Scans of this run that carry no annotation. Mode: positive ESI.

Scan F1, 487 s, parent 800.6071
86.0669:1, 104.0803:19, 105.0832:1,
124.9758:1, 132.0784:10, 178.0876:1,
184.0543:45, 185.0587:6, 186.0593:1,
361.2664:2, 428.3686:1, 472.3585:1,
544.3589:1, 796.6230:1, 797.5084:1,
797.6306:2, 798.6193:1, 800.6071:100

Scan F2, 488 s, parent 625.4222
309.2079:1, 331.9450:1, 339.1841:15,
340.1879:4, 351.9513:1, 393.9643:2,
413.9712:2, 415.9678:2, 455.9828:3,
475.9899:3, 477.9849:5, 540.0040:13,
541.0069:3, 558.0155:4, 622.0287:100,
623.0315:24, 623.4057:2, 625.4222:20

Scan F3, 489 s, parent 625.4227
331.9443:2, 338.1747:3, 339.1837:10,
340.1898:4, 351.9510:1, 393.9638:3,
413.9707:2, 415.9677:2, 455.9837:2,
475.9884:4, 477.9848:5, 540.0042:12,
541.0058:2, 558.0145:4, 622.0286:100,
623.0320:24, 623.4082:3, 625.4220:19

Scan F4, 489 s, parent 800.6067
86.0677:1, 104.0804:17, 105.0845:1,
124.9746:1, 132.0780:7, 178.0875:2,
184.0543:38, 185.0579:4, 333.2336:1,
361.2653:1, 428.3662:1, 472.3601:1,
544.3583:1, 797.4951:1, 797.6285:2,
798.5123:1, 798.6212:1, 800.6073:100

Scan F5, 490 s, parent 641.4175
262.2422:5, 264.2542:15, 280.2512:7,
325.2062:6, 339.1844:12, 340.1908:4,
341.1994:8, 353.1620:4, 355.1801:55,
356.1835:15, 500.4794:12, 501.4890:4,
502.4961:21, 518.4921:10, 519.4957:4,
520.5057:19, 639.4083:20, 641.4178:100

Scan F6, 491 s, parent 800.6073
104.0804:18, 132.0782:9, 133.0804:1,
159.0955:1, 161.1109:2, 171.0960:1,
175.1281:1, 184.0544:35, 185.0580:3,
267.1974:1, 285.2071:1, 333.2324:8,
334.2378:2, 359.2481:1, 361.2617:1,
472.3613:2, 797.6280:2, 800.6072:100

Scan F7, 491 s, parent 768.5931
124.9749:1, 184.0546:100, 185.0580:7,
321.3061:2, 489.2422:5, 490.2456:2,
517.2751:5, 518.2771:2, 765.4584:37,
766.4628:22, 768.5950:7

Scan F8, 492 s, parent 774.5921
104.0803:17, 132.0780:8, 133.0795:1,
163.9868:1, 178.0894:2, 184.0544:33,
185.0572:4, 186.0590:1, 428.3667:2,
429.3728:1, 449.2637:1, 472.3642:1,
518.3448:2, 519.3455:1, 771.6187:2,
772.5306:1, 772.6089:1, 774.5919:100

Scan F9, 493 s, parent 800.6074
104.0802:15, 132.0783:7, 133.0780:3,
159.0968:2, 161.1118:2, 173.1125:2,
175.1295:2, 178.0883:2, 184.0546:32,
185.0581:3, 201.1470:2, 285.2091:2,
333.2331:11, 334.2364:4, 359.2482:2,
428.3665:3, 797.6276:2, 800.6068:100

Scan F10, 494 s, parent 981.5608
297.1721:1, 333.1881:2, 462.2085:1,
623.4086:3, 624.4080:1, 625.4180:4,
626.4269:3, 665.4058:1, 669.4158:1,
679.3323:7, 680.3409:2, 705.3497:5,
819.5106:2, 977.6722:2, 978.6487:1,
979.5497:1, 979.6515:1, 981.5621:100

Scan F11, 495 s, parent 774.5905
86.0674:2, 104.0801:14, 132.0778:6,
133.0802:1, 178.0879:2, 184.0544:31,
185.0581:4, 186.0593:2, 353.2046:1,
428.3694:3, 449.2588:5, 518.3475:1,
719.4388:1, 731.4973:1, 771.4893:1,
771.6087:2, 772.6240:2, 774.5906:100

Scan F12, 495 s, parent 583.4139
107.0590:52, 119.0596:93, 121.0762:58,
133.0771:70, 143.0632:54, 145.0782:81,
157.0799:100, 159.0962:61, 171.0960:60,
173.1130:90, 183.0971:84, 197.1132:59,
207.0993:50, 209.1141:95, 221.1161:51,
235.1321:60, 261.1504:60, 275.1680:61

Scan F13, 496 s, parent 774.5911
104.0801:16, 132.0784:7, 133.0792:1,
163.9881:1, 178.0892:2, 184.0540:29,
185.0558:3, 186.0577:2, 353.1976:1,
428.3705:2, 449.2602:4, 490.3691:1,
518.3401:1, 719.4489:1, 731.4942:1,
733.5176:1, 771.6186:1, 774.5899:100

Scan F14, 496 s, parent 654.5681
84.9995:15, 95.0575:2, 237.2072:4,
239.2212:3, 257.2337:4, 325.2052:4,
337.1674:3, 339.1864:8, 339.2433:15,
340.2467:4, 341.1987:8, 342.2025:3,
353.2011:3, 367.1809:8, 398.3201:3,
532.4737:3, 652.5543:4, 654.5673:100

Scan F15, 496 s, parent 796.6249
86.0678:1, 104.0804:16, 124.9759:1,
132.0779:6, 178.0876:1, 184.0546:100,
185.0576:5, 307.2164:2, 737.5033:2,
794.6320:2, 796.6245:7

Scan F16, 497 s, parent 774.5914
86.0678:1, 104.0806:21, 105.0842:1,
124.9753:1, 132.0785:8, 163.9876:1,
178.0881:2, 184.0546:30, 185.0573:4,
186.0587:2, 428.3661:2, 429.3717:1,
449.2619:1, 472.3596:1, 518.3434:1,
771.6047:1, 772.5919:1, 774.5909:100

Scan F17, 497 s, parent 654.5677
84.9993:15, 144.0796:3, 219.1953:3,
237.2062:3, 239.2218:3, 325.2037:4,
337.1703:2, 339.1844:5, 339.2437:12,
340.2490:3, 341.2007:4, 353.1985:7,
355.1773:4, 367.1795:6, 398.3190:3,
532.4670:2, 652.5496:3, 654.5676:100

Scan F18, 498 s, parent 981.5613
184.0553:1, 355.1783:1, 625.4276:3,
626.4219:1, 653.3132:4, 654.3299:1,
655.3948:1, 669.4233:1, 670.4049:1,
679.3303:2, 731.3640:5, 732.3560:1,
819.5080:1, 977.6533:1, 978.6454:1,
979.5762:2, 979.6708:2, 981.5633:100

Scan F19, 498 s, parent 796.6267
86.0674:2, 104.0801:16, 124.9756:1,
132.0782:8, 184.0546:100, 185.0578:8,
307.2157:2, 544.3621:1, 625.4250:1,
793.6565:1, 794.6111:1, 796.6240:8

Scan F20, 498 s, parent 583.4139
107.0587:56, 119.0606:69, 121.0766:81,
133.0771:78, 145.0811:67, 147.0952:66,
157.0803:100, 159.0944:46, 171.0951:43,
173.1138:65, 175.1283:73, 183.0970:59,
197.1133:53, 199.1305:61, 209.1150:56,
211.1329:44, 223.1342:54, 269.1620:71

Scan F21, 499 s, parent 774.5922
104.0803:17, 105.0816:1, 132.0783:7,
163.9879:2, 178.0869:1, 184.0543:33,
185.0574:4, 186.0591:1, 307.2185:1,
428.3678:2, 518.3504:1, 679.4012:1,
731.5014:1, 732.5092:1, 771.5073:1,
771.6099:1, 772.6205:2, 774.5908:100

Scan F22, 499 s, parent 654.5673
84.9996:11, 95.0578:2, 137.1086:2,
144.0791:3, 237.2064:4, 239.2232:3,
339.1846:9, 339.2440:11, 340.1880:2,
340.2482:4, 341.2010:3, 353.2021:2,
355.1771:5, 367.1797:11, 368.1818:2,
398.3181:3, 652.5495:3, 654.5677:100

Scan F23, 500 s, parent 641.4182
262.2392:7, 264.2558:14, 280.2517:5,
325.2031:7, 339.1840:17, 340.1899:4,
341.1998:9, 355.1793:72, 356.1842:19,
357.1920:6, 388.1930:6, 397.1902:6,
500.4865:12, 502.4935:17, 518.4921:12,
520.5059:19, 639.4037:17, 641.4177:100

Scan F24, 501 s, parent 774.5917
104.0801:18, 105.0856:1, 132.0780:7,
163.9867:2, 178.0887:2, 184.0547:43,
185.0555:5, 186.0589:2, 307.2158:2,
428.3653:2, 731.5031:1, 732.5077:1,
733.5153:2, 771.5068:1, 771.6010:2,
772.5411:2, 772.6149:1, 774.5906:100

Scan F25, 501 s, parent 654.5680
84.9993:16, 135.0947:2, 144.0787:3,
165.0722:2, 237.2086:5, 239.2226:2,
257.2351:3, 333.1972:2, 334.2033:4,
339.1828:10, 339.2436:12, 340.2449:3,
353.1999:3, 355.1814:4, 367.1831:5,
398.3209:2, 652.5518:3, 654.5671:100

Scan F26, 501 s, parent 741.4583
86.0676:1, 121.0769:1, 124.9762:3,
184.0545:100, 185.0569:4, 307.2162:2,
428.3694:2, 434.3336:1, 491.2599:16,
492.2620:4, 555.4941:2, 613.5533:4,
614.5574:2, 681.4839:2, 738.5436:3,
739.4183:1, 739.5583:3, 741.4562:51

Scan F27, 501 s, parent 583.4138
107.0595:51, 119.0604:100, 133.0765:52,
145.0804:79, 147.0945:84, 157.0799:89,
159.0938:69, 161.1113:73, 169.0808:83,
171.0972:85, 173.1116:94, 175.1282:54,
183.0995:82, 185.1144:75, 197.1139:55,
209.1160:74, 307.2148:56, 581.4174:73

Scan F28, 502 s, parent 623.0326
289.9315:6, 331.9431:9, 339.1835:38,
340.1884:8, 351.9516:6, 393.9637:15,
413.9698:11, 415.9664:10, 455.9831:13,
457.9795:5, 475.9907:16, 477.9855:32,
540.0038:79, 541.0051:8, 558.0155:26,
623.0315:100

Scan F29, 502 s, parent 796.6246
86.0669:1, 104.0809:15, 124.9759:2,
132.0780:7, 178.0888:2, 184.0546:100,
185.0578:6, 186.0578:1, 428.3692:1,
472.3618:1, 794.6073:1, 796.6222:7

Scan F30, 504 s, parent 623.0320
289.9312:6, 331.9449:10, 333.9379:4,
339.1834:42, 340.1886:8, 351.9515:8,
353.9462:4, 393.9638:18, 413.9716:12,
415.9656:12, 455.9831:15, 457.9790:7,
475.9906:17, 477.9856:31, 540.0038:86,
541.0071:8, 558.0148:27, 623.0315:100

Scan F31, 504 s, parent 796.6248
86.0667:1, 104.0804:15, 124.9749:2,
132.0788:6, 178.0888:1, 184.0545:100,
185.0581:7, 186.0571:1, 793.4797:3,
793.6575:1, 794.6089:2, 796.6240:7

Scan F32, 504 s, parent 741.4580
86.0676:1, 184.0547:100, 185.0578:4,
428.3672:2, 489.2427:9, 490.2458:2,
493.2730:7, 494.2724:2, 613.5561:6,
614.5583:3, 681.4814:2, 738.4959:2,
738.5780:2, 739.4178:2, 739.4981:1,
741.4587:58

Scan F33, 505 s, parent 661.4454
173.1110:6, 299.1872:7, 317.1994:5,
339.1833:13, 340.1862:5, 341.1995:13,
343.2179:11, 355.1768:11, 356.1841:7,
357.1957:100, 358.1989:28, 359.2098:8,
361.2264:6, 373.1929:4, 374.1992:6,
658.4169:14, 659.4344:26, 661.4454:35

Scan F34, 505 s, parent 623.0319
289.9318:5, 331.9443:10, 339.1833:37,
340.1880:8, 351.9501:7, 373.9581:4,
393.9636:18, 413.9718:13, 415.9659:12,
455.9827:16, 457.9803:6, 475.9902:17,
477.9844:28, 478.9861:4, 540.0040:83,
541.0057:9, 558.0153:26, 623.0321:100

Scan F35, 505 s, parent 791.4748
104.0787:2, 124.9755:2, 146.9598:3,
184.0547:90, 185.0556:2, 489.2423:18,
490.2447:7, 543.2919:10, 544.3000:2,
731.5023:8, 732.5037:3, 733.5151:1,
788.5738:4, 788.6023:5, 789.5201:3,
789.5673:4, 789.6013:3, 791.4751:100

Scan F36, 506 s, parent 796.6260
86.0675:2, 104.0800:14, 124.9766:1,
132.0780:7, 178.0895:1, 184.0545:100,
185.0574:5, 793.4745:2, 793.6520:1,
796.6268:6

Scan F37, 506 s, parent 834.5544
85.0715:14, 104.0800:15, 132.0800:10,
155.1570:10, 169.1746:9, 184.0555:41,
253.2759:12, 305.1997:73, 309.3045:12,
332.2851:10, 392.2370:18, 631.5297:85,
632.5345:65, 633.5402:10, 649.5430:33,
650.5466:22, 831.5765:16, 832.5972:100

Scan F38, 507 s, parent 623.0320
269.9245:4, 289.9311:6, 331.9440:9,
339.1839:34, 340.1894:7, 341.1996:4,
351.9503:6, 393.9639:20, 413.9717:12,
415.9667:10, 455.9825:16, 457.9800:5,
475.9899:19, 477.9845:32, 540.0048:75,
541.0055:10, 558.0167:30, 623.0315:100

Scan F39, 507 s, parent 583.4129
119.0620:58, 121.0761:65, 133.0777:60,
143.0632:51, 145.0786:60, 157.0797:92,
159.0954:51, 165.0711:52, 171.0953:57,
173.1126:94, 183.0975:74, 195.0993:58,
197.1142:52, 209.1165:100, 211.1310:45,
223.1306:47, 235.1335:45, 249.1484:43

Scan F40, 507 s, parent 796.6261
86.0678:2, 104.0805:18, 124.9766:2,
132.0781:8, 178.0867:2, 184.0543:100,
185.0583:6, 186.0578:1, 472.3582:1,
793.4971:1, 793.6505:1, 794.6030:1,
796.6257:6

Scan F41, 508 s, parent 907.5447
207.9815:1, 313.2624:1, 314.2652:1,
390.0221:1, 497.3050:1, 651.2988:3,
652.2968:1, 653.3157:1, 659.3626:8,
660.3663:3, 661.3622:1, 745.4868:2,
746.4907:1, 903.6817:1, 904.6128:1,
904.6842:1, 905.5959:1, 907.5449:100

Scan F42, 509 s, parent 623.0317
331.9449:9, 339.1842:31, 340.1865:6,
351.9525:6, 393.9647:17, 413.9731:10,
415.9652:12, 455.9835:16, 457.9790:6,
475.9908:18, 477.9856:31, 540.0037:76,
541.0070:9, 558.0154:26, 620.4092:5,
620.9115:4, 621.4157:5, 623.0313:100

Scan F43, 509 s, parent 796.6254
86.0676:2, 104.0803:18, 132.0781:7,
178.0887:2, 184.0544:100, 185.0574:4,
793.4782:3, 794.6003:1, 796.6244:7

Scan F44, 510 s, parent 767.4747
86.0679:1, 124.9756:2, 184.0544:100,
185.0583:5, 321.3058:4, 322.3074:1,
333.2347:1, 339.1832:1, 406.3053:1,
491.2580:16, 492.2634:4, 517.2746:9,
518.2786:3, 519.2815:1, 765.5143:3,
767.4746:97

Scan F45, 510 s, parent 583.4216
105.0435:68, 107.0591:58, 119.0606:85,
121.0765:79, 133.0775:98, 135.0934:73,
145.0795:100, 147.0941:100, 157.0787:85,
159.0961:62, 161.1118:91, 171.0971:93,
173.1126:82, 175.1288:81, 241.1810:67,
259.1926:60, 307.2156:95, 333.2336:75

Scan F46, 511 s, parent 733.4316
154.9881:4, 184.0543:100, 185.0563:4,
287.2110:5, 321.3061:18, 325.2623:9,
339.1845:4, 341.1993:20, 356.1859:6,
357.1957:4, 361.2651:9, 399.2082:54,
400.2105:14, 401.2198:7, 428.3700:15,
730.4754:4, 730.5993:6, 731.4490:7

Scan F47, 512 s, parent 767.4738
107.0589:1, 119.0602:1, 124.9753:1,
135.0923:2, 161.1118:2, 173.1133:1,
184.0545:79, 185.0577:4, 321.3058:3,
331.2175:2, 333.2326:3, 491.2580:20,
492.2624:5, 493.2622:1, 517.2750:13,
518.2813:3, 765.5112:2, 767.4741:100

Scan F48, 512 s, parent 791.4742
104.0809:2, 124.9758:1, 184.0546:39,
243.0702:2, 456.4016:3, 457.4014:1,
515.2586:17, 516.2602:5, 517.2738:14,
518.2797:4, 519.2817:1, 731.4997:3,
732.4932:1, 772.5777:2, 788.6044:4,
789.5307:2, 789.6009:2, 791.4744:100

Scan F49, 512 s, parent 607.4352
107.0593:25, 121.0767:21, 131.0615:23,
133.0778:25, 135.0936:21, 145.0796:27,
147.0951:42, 149.1097:20, 159.0963:25,
161.1113:42, 163.1270:20, 171.0976:25,
175.1284:22, 215.1631:20, 333.2347:40,
355.1791:100, 605.4282:25, 607.4348:61

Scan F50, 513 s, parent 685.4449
84.9987:11, 334.2059:8, 339.1835:15,
351.1839:10, 353.1999:31, 354.2058:10,
355.1790:20, 356.1857:11, 397.1899:8,
399.2084:78, 400.2108:12, 625.4233:9,
682.5023:12, 682.5967:62, 683.4297:90,
683.5104:7, 683.6041:27, 685.4445:100

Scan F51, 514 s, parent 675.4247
121.0779:14, 145.0799:16, 264.2559:18,
341.1994:42, 342.2054:68, 343.2111:15,
355.1842:16, 355.2154:15, 356.1876:51,
357.1940:33, 529.5076:19, 530.5278:22,
547.5222:18, 548.5396:32, 617.4682:20,
672.4348:55, 673.4131:100, 675.4238:43

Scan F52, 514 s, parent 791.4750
86.0678:2, 104.0800:4, 128.1189:2,
132.0779:2, 184.0547:100, 185.0591:2,
456.3999:9, 457.4059:2, 515.2612:2,
517.2724:2, 731.5002:6, 732.5011:2,
772.5719:4, 773.5873:2, 788.6050:8,
789.5144:6, 789.6063:5, 791.4794:18

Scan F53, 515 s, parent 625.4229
309.2082:7, 331.9439:2, 339.1841:28,
340.1872:6, 341.1957:2, 393.9628:4,
413.9703:2, 415.9665:2, 455.9841:3,
475.9900:3, 477.9856:5, 540.0040:13,
541.0079:3, 558.0153:5, 622.0286:100,
623.0316:24, 623.4057:3, 625.4224:30

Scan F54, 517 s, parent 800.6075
86.0679:1, 104.0804:18, 105.0834:1,
124.9754:1, 132.0787:7, 133.0814:1,
178.0876:1, 184.0543:38, 185.0580:4,
472.3575:1, 490.3716:1, 544.3615:1,
797.6268:2, 798.5471:1, 798.6315:1,
800.6074:100

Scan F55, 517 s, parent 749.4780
184.0542:33, 185.0580:3, 339.1838:31,
340.1879:7, 361.2666:5, 362.2691:1,
392.2861:3, 428.3653:2, 433.2657:15,
434.2692:4, 435.2716:1, 613.5578:4,
705.4893:2, 731.4656:1, 746.6053:3,
747.4671:1, 747.6074:2, 749.4783:100

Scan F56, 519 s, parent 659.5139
245.2123:6, 262.2398:65, 263.2429:13,
278.2367:5, 296.2478:17, 297.2493:4,
350.2983:7, 355.1794:9, 486.4619:7,
498.4652:6, 516.4756:83, 517.4788:32,
518.4834:6, 534.4854:100, 535.4895:37,
536.4926:8, 656.5745:8, 657.4256:6

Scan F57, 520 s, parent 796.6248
86.0677:1, 104.0806:7, 124.9752:1,
132.0785:3, 184.0546:100, 185.0578:6,
517.2744:6, 518.2793:2, 793.4896:26,
794.4920:15, 796.6240:8

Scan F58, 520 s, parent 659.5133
245.2116:6, 262.2399:67, 263.2429:16,
278.2351:4, 292.2520:5, 296.2472:17,
350.2964:5, 355.1809:10, 486.4618:9,
498.4638:7, 516.4744:76, 517.4780:39,
518.4803:6, 534.4850:100, 535.4908:40,
536.4927:8, 656.5729:6, 657.4310:7

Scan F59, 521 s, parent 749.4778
184.0547:29, 185.0584:3, 339.1842:35,
340.1865:8, 341.1902:1, 359.2504:3,
361.2650:3, 392.2846:2, 428.3696:1,
433.2665:25, 434.2702:8, 435.2734:2,
613.5551:3, 705.4891:1, 746.5992:3,
747.4688:1, 747.6089:2, 749.4777:100

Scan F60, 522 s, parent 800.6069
86.0675:1, 104.0803:17, 105.0835:1,
124.9754:1, 132.0786:7, 133.0806:1,
178.0875:1, 184.0544:73, 185.0582:9,
186.0598:2, 472.3586:1, 544.3627:1,
796.6226:1, 797.6288:6, 798.6330:2,
800.6071:100

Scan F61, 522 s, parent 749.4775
184.0544:41, 185.0572:4, 339.1839:33,
340.1865:7, 359.2501:5, 360.2510:2,
361.2657:7, 392.2850:3, 428.3694:3,
433.2656:19, 434.2673:5, 613.5558:5,
705.4818:2, 706.4922:1, 746.6000:6,
747.4648:2, 747.6044:3, 749.4775:100

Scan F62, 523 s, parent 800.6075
86.0679:2, 104.0802:16, 124.9757:2,
132.0786:6, 178.0882:2, 184.0543:91,
185.0580:11, 186.0592:3, 796.6269:1,
797.6284:7, 798.6339:3, 800.6069:100

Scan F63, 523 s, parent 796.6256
104.0802:5, 124.9757:2, 132.0784:2,
184.0545:100, 185.0575:6, 491.2577:2,
793.4897:11, 794.4916:6, 796.6236:8

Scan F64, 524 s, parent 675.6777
95.0577:4, 97.0739:5, 109.0753:5,
111.0919:4, 114.0657:4, 128.0835:4,
135.0940:7, 139.0888:4, 149.1104:4,
163.1264:4, 303.2934:16, 321.3044:27,
322.3080:7, 338.3322:100, 339.1845:4,
339.3355:26, 341.2006:4, 673.4423:6

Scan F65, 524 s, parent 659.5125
245.2112:8, 262.2400:71, 263.2448:16,
296.2467:17, 350.2954:6, 355.1784:28,
356.1839:7, 357.1935:6, 486.4621:7,
498.4601:6, 516.4756:100, 517.4780:36,
518.4819:7, 534.4859:99, 535.4900:35,
536.4927:8, 656.5747:10, 657.4376:19

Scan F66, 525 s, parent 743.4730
124.9755:2, 184.0547:100, 185.0583:5,
309.2298:2, 313.2624:1, 339.1869:2,
428.3689:15, 429.3715:4, 433.2313:2,
491.2578:9, 492.2624:4, 493.2748:8,
494.2773:2, 740.4802:5, 740.5514:3,
741.4823:2, 741.5411:1, 743.4731:61

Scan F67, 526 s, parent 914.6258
104.0799:44, 184.0555:49, 257.2130:95,
274.2393:51, 275.2241:56, 280.2524:94,
305.9713:79, 376.3151:38, 394.3250:58,
510.3905:54, 554.4943:81, 555.4932:46,
572.5040:80, 573.5046:39, 910.7158:68,
911.5626:29, 911.7179:100, 912.7236:29

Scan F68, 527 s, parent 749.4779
131.0606:3, 184.0548:100, 185.0575:6,
294.3041:3, 307.2885:4, 339.1835:8,
359.2495:22, 360.2531:3, 361.2648:10,
392.2861:9, 428.3679:10, 433.2684:4,
434.2725:2, 613.5562:10, 746.5999:13,
747.4750:2, 747.5999:7, 749.4781:47

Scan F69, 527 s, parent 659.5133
126.0073:7, 262.2400:73, 263.2414:17,
292.2500:8, 296.2477:21, 341.2007:9,
350.2979:8, 355.1793:13, 486.4693:9,
498.4654:8, 516.4741:91, 517.4769:32,
534.4866:100, 535.4890:39, 536.4948:9,
599.4384:7, 656.5726:15, 657.4389:20

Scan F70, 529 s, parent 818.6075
86.0680:8, 104.0810:5, 146.9591:28,
184.0547:65, 613.5544:14, 614.5608:7,
635.5386:35, 636.5410:17, 637.5387:5,
759.5337:100, 760.5357:57, 761.5443:13,
763.5124:11, 798.5892:9, 799.5936:8,
815.6376:5, 816.6027:17, 818.6089:74

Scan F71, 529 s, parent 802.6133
104.0802:17, 105.0836:1, 132.0784:7,
178.0879:2, 184.0545:11, 185.0583:2,
186.0594:2, 472.3592:1, 800.6074:100,
802.6137:14

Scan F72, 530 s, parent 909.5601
184.0550:1, 314.2631:1, 653.3138:2,
654.3197:1, 659.3632:6, 660.3633:2,
747.5081:1, 909.5604:100

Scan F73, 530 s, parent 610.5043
84.9987:12, 95.0575:6, 109.0750:5,
144.0792:3, 149.1102:2, 151.1259:8,
165.1427:5, 175.1290:5, 193.1400:9,
237.0583:4, 239.2225:4, 295.1782:27,
296.1830:4, 337.1656:3, 355.1798:24,
356.1817:6, 357.1943:7, 610.5041:100

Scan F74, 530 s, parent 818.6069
86.0677:6, 104.0805:6, 146.9597:23,
184.0542:64, 613.5563:15, 614.5624:6,
635.5366:29, 636.5411:11, 637.5440:4,
759.5333:100, 760.5366:50, 761.5370:11,
763.5184:8, 798.5904:19, 799.5969:11,
815.6248:6, 816.5996:21, 818.6091:75

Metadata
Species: Sarcophyton glaucum
Instrument: maXis
Latitude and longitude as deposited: 6.98 N, 134.22 E
Method: C18 reverse phase, ESI positive, maXis
Extract: dichloromethane-methanol (1:1)
Strain: S. glaucum clade F
Material: soft coral crude extract
Setting: Peleliu
Project: Sarcophyton coral samples from Palau
